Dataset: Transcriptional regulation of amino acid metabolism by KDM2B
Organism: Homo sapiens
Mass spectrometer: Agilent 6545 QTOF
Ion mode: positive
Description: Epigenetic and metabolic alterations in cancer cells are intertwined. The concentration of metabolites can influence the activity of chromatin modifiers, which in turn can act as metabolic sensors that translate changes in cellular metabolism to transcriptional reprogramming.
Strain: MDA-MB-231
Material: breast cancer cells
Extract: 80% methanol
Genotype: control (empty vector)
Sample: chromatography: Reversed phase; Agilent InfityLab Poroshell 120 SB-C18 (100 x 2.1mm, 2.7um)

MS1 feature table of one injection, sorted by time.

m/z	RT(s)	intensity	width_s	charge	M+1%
193.195	960	1.9e5	5	-	-
129.091	960	1.8e5	10	-	-
302.232	961	1.1e6	6	-	-
339.263	961	8.8e5	3	1	24
304.247	961	3.8e5	6	-	-
350.340	961	7.1e5	4	1	23
389.111	961	4.6e5	21	1	27
514.393	961	2.8e5	3	-	-
561.497	961	2.6e5	17	-	-
101.096	961	2.2e5	21	-	-
163.132	961	2.1e5	5	-	-
301.236	961	1.9e5	6	-	-
297.289	963	9.2e5	3	1	24
547.476	963	1.7e5	12	-	-
303.206	963	7.7e5	4	-	-
299.257	963	6.5e5	6	-	-
281.247	963	5.6e5	26	-	-
406.137	963	2.0e5	16	-	-
377.263	963	1.9e5	13	-	-
254.230	964	3.4e5	8	-	-
273.205	964	2.7e5	7	-	-
344.315	965	3.3e5	10	-	-
441.132	966	1.0e6	5	1	34
346.331	966	4.8e5	5	-	-
330.262	966	3.7e5	8	-	-
136.112	966	3.5e5	6	-	-
561.491	966	2.7e5	3	-	-
236.200	966	2.7e5	3	-	-
287.221	966	2.4e5	10	-	-
937.855	966	2.9e5	14	-	-
211.180	966	2.4e5	32	-	-
557.472	966	2.1e5	67	-	-
532.473	967	3.4e5	65	-	-
553.411	967	2.9e5	39	-	-
362.288	967	2.9e5	13	-	-
374.289	967	1.9e5	12	-	-
237.221	968	3.1e5	10	-	-
241.215	968	3.0e5	8	-	-
169.085	968	2.5e5	7	-	-
209.189	968	1.9e5	8	-	-
107.049	968	1.0e6	5	-	-
290.268	968	7.4e5	12	-	-
341.182	969	8.5e5	4	1	21
265.216	969	1.7e5	22	-	-
252.195	970	1.4e6	4	-	-
364.258	970	5.5e5	3	1	18
390.284	970	3.0e5	5	-	-
171.033	970	3.0e5	8	-	-
373.257	970	2.3e5	5	-	-
349.200	970	1.7e5	4	-	-
253.215	970	1.2e6	3	-	-
278.174	970	5.9e5	4	-	-
327.252	970	2.5e5	21	-	-
573.488	970	1.9e5	32	-	-
383.126	970	1.8e5	4	-	-
257.210	971	4.8e5	5	-	-
118.086	971	3.2e5	6	-	-
200.945	971	2.7e5	69	-	-
402.373	971	2.6e5	14	1	34
313.273	971	2.3e5	6	-	-
194.117	972	4.1e5	92	-	-
298.273	972	8.3e5	6	-	-
303.231	972	2.6e5	6	-	-
411.122	972	2.0e5	5	-	-
163.133	972	1.9e5	7	-	-
343.331	972	1.8e5	6	-	-
241.226	973	5.7e5	10	-	-
306.263	973	2.7e5	6	-	-
290.159	973	2.0e5	16	-	-
353.221	973	1.8e5	19	-	-
429.112	974	6.6e5	4	-	-
348.252	974	5.5e5	3	-	-
227.211	974	2.4e5	3	-	-
376.283	974	2.3e5	3	-	-
267.242	975	1.0e6	28	-	-
312.325	975	5.3e5	6	-	-
402.357	975	3.7e5	3	-	-
257.246	975	2.5e5	3	-	-
273.205	976	2.3e5	6	-	-
247.169	977	1.7e5	8	-	-
519.142	977	6.0e5	6	1	35
384.346	978	7.8e5	18	-	-
369.125	978	6.2e5	4	1	28
235.205	978	6.2e5	3	-	-
169.085	978	2.4e5	11	-	-
108.081	978	2.2e5	110	-	-
386.152	978	1.8e5	3	-	-
287.221	979	1.1e6	5	-	-
227.200	979	3.0e5	12	-	-
339.335	979	9.6e5	19	1	26
111.117	979	7.3e5	5	-	-
468.307	979	5.5e5	6	1	23
328.320	980	1.8e5	6	-	-
308.279	982	2.9e5	5	-	-
317.304	982	2.0e5	3	-	-
348.273	982	2.0e5	6	-	-
214.216	983	6.4e5	4	-	-
307.189	983	5.3e5	17	-	-
256.226	983	3.2e5	14	-	-
334.310	983	2.0e5	12	-	-
